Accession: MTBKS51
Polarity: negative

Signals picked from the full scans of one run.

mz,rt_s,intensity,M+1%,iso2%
784.563,1084,1.7e1,-,-
674.635,1084,1.1e1,-,-
290.805,1084,3.8e1,-,-
422.792,1084,3.0e1,-,-
703.622,1084,2.9e1,-,-
326.830,1084,2.0e1,-,-
772.587,1084,1.7e1,-,-
773.599,1084,1.7e1,-,-
274.861,1084,1.4e1,-,-
103.954,1084,1.3e1,-,-
615.708,1085,5.3e1,-,-
215.870,1085,1.8e1,-,-
628.709,1085,1.6e1,-,-
330.806,1085,1.3e1,-,-
755.592,1085,3.1e1,-,-
454.787,1085,2.2e1,-,-
688.643,1085,1.5e1,-,-
295.841,1085,8.1e0,-,-
129.886,1086,2.6e1,-,-
456.756,1086,2.1e1,-,-
105.938,1086,1.9e1,-,-
171.877,1086,1.5e1,-,-
260.870,1086,1.4e1,-,-
289.810,1086,1.3e1,-,-
482.799,1086,1.4e1,-,-
603.731,1086,7.1e0,-,-
684.651,1087,1.6e1,-,-
566.705,1088,2.4e1,-,-
526.709,1088,1.5e1,-,-
376.807,1088,1.4e1,-,-
724.611,1088,1.4e1,-,-
757.583,1088,1.5e1,-,-
583.705,1088,1.3e1,-,-
117.941,1088,1.3e1,-,-
331.792,1088,1.1e1,-,-
137.011,1089,5.8e1,-,-
352.857,1089,5.2e1,-,-
515.695,1089,8.1e0,-,-
514.725,1089,7.1e0,-,-
642.656,1089,2.7e1,-,-
537.721,1090,2.6e1,-,-
395.775,1090,1.6e1,-,-
291.798,1090,1.0e1,-,-
164.898,1090,8.1e0,-,-
669.627,1090,1.0e1,-,-
667.627,1090,1.0e1,-,-
147.943,1090,9.1e0,-,-
481.727,1090,9.1e0,-,-
303.817,1090,7.1e0,-,-
262.865,1091,6.9e1,-,-
615.709,1091,2.9e1,-,-
116.934,1091,2.3e1,-,-
261.873,1091,1.9e1,-,-
101.945,1091,1.4e1,-,-
331.806,1091,9.1e0,-,-
152.900,1092,3.3e1,-,-
136.914,1092,1.0e1,-,-
452.743,1092,1.3e1,-,-
625.643,1093,1.0e1,-,-
188.939,1093,1.0e1,-,-
190.877,1093,1.4e1,-,-
205.868,1093,8.1e0,-,-
508.736,1094,1.8e1,-,-
496.723,1094,1.7e1,-,-
572.700,1094,1.3e1,-,-
172.874,1094,1.2e1,-,-
260.873,1094,1.2e1,-,-
675.657,1094,7.1e0,-,-
726.606,1094,7.1e0,-,-
217.863,1095,5.7e1,-,-
646.650,1095,9.1e0,-,-
467.773,1095,1.4e1,-,-
178.984,1095,9.9e0,-,-
136.915,1095,7.6e0,-,-
411.758,1096,9.1e0,-,-
159.900,1096,1.0e1,-,-
644.625,1096,8.1e0,-,-
116.930,1097,1.6e1,-,-
146.886,1097,1.2e1,-,-
103.923,1097,2.6e1,-,-
615.715,1097,1.8e1,-,-
379.802,1097,1.6e1,-,-
388.799,1097,9.1e0,-,-
436.748,1098,7.1e0,-,-
453.794,1099,2.8e1,-,-
164.903,1099,1.0e1,-,-
654.627,1099,1.2e1,-,-
171.878,1099,9.3e0,-,-
156.895,1099,9.1e0,-,-
230.872,1099,8.1e0,-,-
162.897,1100,1.8e1,-,-
453.787,1100,2.2e1,-,-
469.789,1101,2.7e1,-,-
650.630,1101,6.1e0,-,-
180.905,1101,1.2e1,-,-
105.937,1102,7.1e0,-,-
352.855,1102,2.3e1,-,-
117.941,1102,9.1e0,-,-
146.944,1103,3.9e1,-,-
157.934,1103,6.1e0,-,-
